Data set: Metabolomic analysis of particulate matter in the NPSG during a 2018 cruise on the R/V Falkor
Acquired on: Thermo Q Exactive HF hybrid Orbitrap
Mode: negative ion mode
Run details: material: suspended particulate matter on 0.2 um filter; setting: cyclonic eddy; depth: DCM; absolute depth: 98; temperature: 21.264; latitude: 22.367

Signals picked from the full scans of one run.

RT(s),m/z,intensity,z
1021,91.029,1.3e6,-
1021,148.051,7.9e5,-
1021,136.051,7.9e5,-
1021,163.062,7.5e5,-
1021,92.024,7.4e5,-
1021,120.056,7.3e5,-
1021,121.051,7.0e5,-
1022,107.035,2.7e6,1
1022,145.051,1.2e6,-
1022,122.035,8.5e5,-
1022,134.035,8.0e5,-
1023,90.970,1.9e6,-
1027,94.979,1.5e6,-
1033,60.983,1.1e6,-
1039,94.979,1.6e6,-
1046,109.040,2.8e6,1
1046,148.051,9.5e5,1
1046,122.035,8.6e5,-
1046,65.013,8.5e5,-
1051,96.969,7.5e5,-
1053,94.979,1.4e6,-
1055,83.024,2.7e6,-
1055,68.013,1.2e6,-
1055,136.051,8.9e5,-
1055,82.029,8.4e5,-
1059,60.983,1.0e6,-
1061,61.001,7.7e5,-
1063,60.967,7.2e5,-
1064,94.979,1.5e6,-
1068,60.983,1.0e6,-
1072,74.993,2.8e6,-
1072,90.970,2.6e6,-
1072,61.987,2.3e6,-
1082,94.979,1.6e6,-
1084,60.983,1.0e6,-
1084,60.967,7.5e5,-
1088,96.959,1.9e6,-
1088,94.979,1.4e6,-
1094,96.959,1.7e6,-
1094,94.979,1.6e6,-
1099,60.983,9.7e5,-
1104,107.035,2.9e6,1
1104,132.056,1.6e6,-
1104,148.051,9.9e5,-
1104,122.035,9.3e5,-
1104,120.056,7.5e5,-
1110,60.983,1.1e6,-
1110,145.051,1.1e6,-
1110,61.001,9.4e5,-
1110,136.051,9.2e5,-
1110,163.062,7.0e5,-
1116,60.967,8.5e5,-
1118,61.017,7.0e5,-
1120,65.013,7.9e5,-
1122,131.035,7.9e5,-
1122,134.035,7.7e5,-
1126,60.967,7.0e5,-
1127,156.012,1.5e6,-
1132,83.024,2.7e6,-
1132,109.040,2.7e6,-
1132,132.056,1.6e6,-
1132,92.024,9.7e5,-
1132,120.056,7.0e5,-
1133,74.993,2.0e6,-
1133,90.970,1.9e6,-
1133,105.045,7.1e5,-
1136,60.983,9.3e5,-
1138,94.979,1.4e6,-
1145,109.040,2.7e6,-
1145,68.013,1.2e6,-
1146,82.029,7.3e5,-
1146,60.983,9.9e5,-
1149,94.979,1.3e6,-
1154,122.035,9.6e5,-
1154,66.009,7.1e5,-
1156,94.979,1.4e6,-
1158,140.965,8.0e5,-
1160,156.942,6.8e5,-
1161,60.983,1.1e6,-
1163,180.957,1.3e6,-
1164,222.915,6.9e5,-
1167,246.930,1.2e6,-
1168,62.996,6.1e6,-
1169,65.013,7.0e5,-
1170,61.017,7.0e5,-
1174,180.925,7.1e5,-
1178,61.001,1.1e6,-
1178,336.889,9.0e5,-
1179,61.995,8.6e6,-
1180,60.967,9.6e5,-
1181,61.017,7.2e5,-
1182,61.996,9.0e5,-
1183,163.062,7.3e5,-
1184,106.040,9.7e6,-
1184,107.035,2.8e6,-
1184,91.029,1.7e6,-
1184,132.056,1.5e6,-
1184,148.051,9.5e5,-
1184,120.056,8.2e5,-
1184,105.045,8.1e5,-
1184,130.040,7.9e5,-
1184,118.040,7.7e5,-
1184,134.035,7.4e5,-
1184,82.029,7.4e5,-
1184,131.035,6.9e5,-
1186,409.868,7.6e5,1
1186,61.115,6.9e5,-
1188,83.024,2.8e6,-
1188,109.040,2.8e6,-
1188,68.013,1.5e6,-
1188,122.035,1.2e6,-
1188,145.051,1.1e6,-
1188,65.013,1.1e6,-
1188,92.024,1.0e6,-
1188,136.051,9.3e5,-
1188,66.009,8.4e5,-
1188,107.024,7.9e5,-
1188,65.997,7.2e5,-
1189,303.903,8.4e5,-
1191,60.983,1.1e6,-
1192,389.871,7.9e5,-
1193,356.885,1.0e6,-
1203,683.440,8.5e5,-
1208,106.040,1.1e7,1
1208,83.024,3.7e6,-
1208,107.035,3.3e6,-
1208,68.013,2.0e6,-
1208,145.051,1.6e6,-
1208,122.035,1.4e6,-
1208,65.013,1.4e6,-
1208,92.024,1.2e6,-
1208,136.051,1.2e6,-
1208,134.035,1.1e6,-
1208,148.051,1.1e6,-
1208,66.009,9.9e5,-
1208,121.051,9.1e5,-
1208,105.045,8.7e5,-
1208,120.056,8.6e5,-
1208,107.024,7.9e5,-
1208,131.035,7.3e5,-
1208,95.024,7.2e5,-
1208,175.062,6.9e5,-
1208,118.040,6.9e5,-
1208,133.051,6.8e5,-
1210,178.933,2.0e6,-
1211,416.842,6.9e6,-
1211,138.940,9.5e5,-
1215,310.878,5.9e6,-
1215,350.870,5.4e6,-
1215,204.913,4.2e6,-
1215,61.001,1.2e6,-
1216,408.855,6.5e6,-
1216,244.906,5.6e6,-
1216,182.931,7.7e5,-
1217,60.983,1.1e6,-
1219,302.891,7.0e5,-
1220,562.799,1.8e6,-
1220,60.983,1.1e6,-
1220,116.958,8.6e5,-
1220,409.357,7.8e5,-
1221,355.873,4.5e6,1
1221,375.869,4.1e6,-
1222,628.771,2.6e6,-
1223,456.835,3.9e6,-
1223,522.807,2.8e6,-
1223,500.825,7.8e5,-
1224,160.948,7.9e5,-
1226,164.963,1.1e6,-
1227,461.837,1.2e6,-
1229,61.001,1.0e6,-
1231,189.942,1.0e6,-
1235,62.996,5.5e6,-
1235,96.987,4.7e6,-
1235,60.983,1.1e6,-
1236,106.040,7.9e6,-
1236,107.035,2.7e6,-
1236,145.051,1.6e6,-
1236,134.035,8.9e5,-
1236,82.029,8.1e5,-
1236,66.009,7.2e5,-
1237,840.700,1.9e6,-
1237,534.815,7.2e5,-
1238,162.959,9.5e7,1
1238,734.736,1.4e6,-
1242,60.983,1.0e6,-
1244,268.925,3.3e7,-
1244,202.952,4.0e6,-
1249,334.896,8.4e7,-
1249,188.939,4.4e7,-
1249,206.949,6.5e6,-
1250,228.932,1.1e8,1
1250,294.904,8.6e7,-
1250,440.861,3.8e7,1
1250,640.780,2.2e6,-
1250,336.901,1.8e6,-
1250,402.872,1.6e6,-
1250,845.224,9.3e5,-
1251,389.877,1.0e6,-
1251,131.035,7.3e5,-
1253,107.035,2.5e6,-
1253,590.815,1.8e6,-
1253,145.051,1.6e6,-
1253,122.035,1.1e6,-
1253,148.051,1.1e6,-
1253,163.062,9.0e5,-
1253,118.040,7.1e5,-
1256,62.996,5.5e6,-
1257,356.904,1.1e6,-
1258,295.907,3.1e6,-
1258,60.983,1.1e6,-
1258,168.972,8.4e5,-
1259,825.228,1.1e6,-
1260,484.851,4.3e6,-
1261,401.871,6.4e6,-
1261,272.922,4.4e6,-
1263,312.914,7.2e6,1
1265,83.024,3.6e6,-
1265,68.013,1.9e6,-
1265,145.051,1.0e6,-
1265,65.013,1.0e6,-
1265,420.864,8.1e5,-
1265,65.997,7.8e5,-
1265,107.024,7.4e5,-
1266,60.983,1.1e6,-
1267,184.967,8.2e6,-
1267,378.886,1.4e6,-
1267,674.798,1.1e6,-
1267,527.330,8.4e5,-
1268,400.868,1.3e8,-
1268,367.882,5.5e7,-
1268,506.832,2.9e7,-
1268,453.850,7.2e6,-
1268,314.900,6.3e6,-
1268,844.722,4.8e6,-
1268,296.908,1.4e6,-
1268,61.001,1.1e6,-
1268,655.290,1.0e6,-
1268,878.209,7.5e5,-
1268,769.771,7.3e5,-
1268,697.107,7.2e5,-
1269,140.977,7.8e6,-
1269,348.888,2.8e6,-
1269,813.734,1.5e6,-
1269,688.764,8.7e5,-
1269,737.418,7.9e5,-
1271,62.996,5.3e6,-
1271,335.900,3.2e6,-
1271,150.962,1.4e6,-
1271,704.107,8.1e5,-
1271,716.789,7.7e5,-
1271,145.978,7.5e5,-
1272,546.825,1.6e7,-
1272,80.011,7.4e6,-
1272,739.259,1.7e6,2
1272,826.731,1.1e6,-
1272,873.379,1.1e6,-
1272,719.096,8.8e5,-
1272,666.783,2.3e6,-
1272,580.813,1.1e6,-
1272,732.427,8.2e5,-
1272,808.060,8.0e5,-
1273,401.370,6.7e6,-
1273,654.789,5.4e6,-
1273,442.866,1.1e6,-
1273,454.352,9.2e5,-
1273,866.716,8.4e5,-
1273,845.725,8.0e5,-
1273,790.073,7.3e5,-
1274,693.762,2.3e6,-
1274,587.798,1.8e6,-
1274,269.928,1.0e6,-
1274,646.791,7.1e5,-
1275,190.954,3.8e6,-
1275,633.295,2.6e6,2
1275,707.770,2.1e6,-
1275,84.989,2.1e6,-
1275,165.973,1.6e6,-
1275,643.797,1.6e6,-
1275,758.751,1.4e6,-
1275,683.775,1.3e6,-
1275,767.748,9.1e5,-
1275,727.781,7.8e5,-
1276,347.886,5.6e7,-
1276,122.966,4.2e7,-
1276,559.815,1.7e7,1
1276,685.775,1.3e7,1
1276,348.388,4.9e6,-
1276,368.384,4.7e6,2
1276,256.927,3.8e6,-
1276,802.739,3.2e6,-
1276,760.752,1.9e6,-
1276,772.245,1.8e6,2
1276,860.047,1.5e6,-
1276,799.727,1.3e6,-
1276,648.118,1.2e6,-
1276,495.839,9.1e5,-
1276,897.705,8.6e5,-
1276,719.430,7.0e5,-
1277,205.965,3.5e6,-
1277,732.093,3.1e6,-
1277,696.774,2.8e6,-
1277,686.277,2.6e6,2
1277,601.806,2.4e6,1
1277,483.866,2.3e6,-
1277,792.242,1.5e6,2
1277,547.828,1.1e6,1
1277,662.775,8.4e5,-
1277,789.739,8.2e5,-
1278,612.797,4.5e7,1
1278,824.726,2.5e7,1
1278,718.762,1.9e7,1
1278,665.779,1.8e7,-
1278,632.793,1.3e7,-
1278,579.811,1.2e7,-
1278,738.758,9.7e6,-
1278,771.744,8.8e6,1
1278,271.938,6.1e6,-
1278,83.024,3.9e6,-
1278,754.083,3.3e6,-
1278,666.281,3.0e6,1
1278,613.299,2.9e6,2
1278,560.316,2.9e6,2
1278,877.708,2.5e6,1
1278,719.263,2.1e6,2
1278,145.983,2.1e6,-
1278,567.802,2.1e6,-
1278,468.856,1.9e6,-
1278,507.836,1.9e6,1
1278,580.312,1.8e6,-
1278,749.762,1.7e6,-
1278,68.013,1.5e6,-
1278,92.024,1.1e6,-
1278,65.013,1.0e6,-
1278,864.718,9.4e5,-
1278,754.417,9.2e5,3
1278,537.833,8.6e5,-
1278,105.045,8.4e5,-
1278,82.029,7.3e5,-
1278,81.045,7.2e5,-
1278,124.000,7.2e5,-
1278,621.285,6.9e5,-
1279,791.740,6.9e6,-
1279,377.902,5.5e6,-
1279,526.828,5.2e6,-
1279,683.440,4.2e6,-
1279,620.784,3.1e6,-
1279,767.414,2.6e6,-
1279,161.975,2.6e6,-
1279,789.404,2.6e6,-
1279,779.731,1.6e6,-
1279,480.853,1.1e6,-
1279,852.710,1.0e6,-
1279,661.450,9.4e5,-
1279,409.381,9.2e5,-
1279,780.764,8.3e5,-
1279,794.729,8.0e5,-
1279,759.408,8.0e5,-
1279,724.775,7.4e5,-
1279,699.773,7.2e5,-
1279,825.394,7.1e5,-
1280,100.984,4.0e7,-
1280,144.974,2.7e7,-
1280,166.957,1.6e7,-
1280,296.919,3.7e6,-
1280,417.895,3.6e6,-
1280,838.057,2.0e6,-
1280,183.983,1.4e6,-
1280,230.947,7.9e5,-
1280,855.726,7.3e5,-
1280,96.987,5.1e6,-
1280,100.000,2.5e6,-
1280,128.979,8.8e5,-
1280,523.859,7.9e5,-
1280,732.761,7.1e5,-
1281,311.930,7.5e6,-
1281,61.001,8.9e5,-
1282,60.008,4.3e6,-
1283,60.983,9.7e5,-
1283,277.925,7.0e5,-
1284,652.790,3.1e6,-
1284,621.816,9.8e5,-
1284,409.855,7.5e5,-
1285,106.040,8.4e6,-
1285,109.040,2.8e6,-
1285,295.405,1.6e6,-
1285,107.035,1.6e6,-
1285,91.029,1.5e6,-
1285,145.051,8.8e5,-
1285,134.035,8.4e5,-
1285,136.051,8.2e5,-
1285,148.051,7.3e5,-
1285,139.993,7.0e5,-
1287,245.958,1.6e6,-
1287,402.884,2.3e6,-
1287,60.983,9.3e5,-
1290,362.891,3.2e6,-
1290,673.766,2.8e6,-
1290,726.749,2.2e6,-
1290,746.746,2.1e6,-
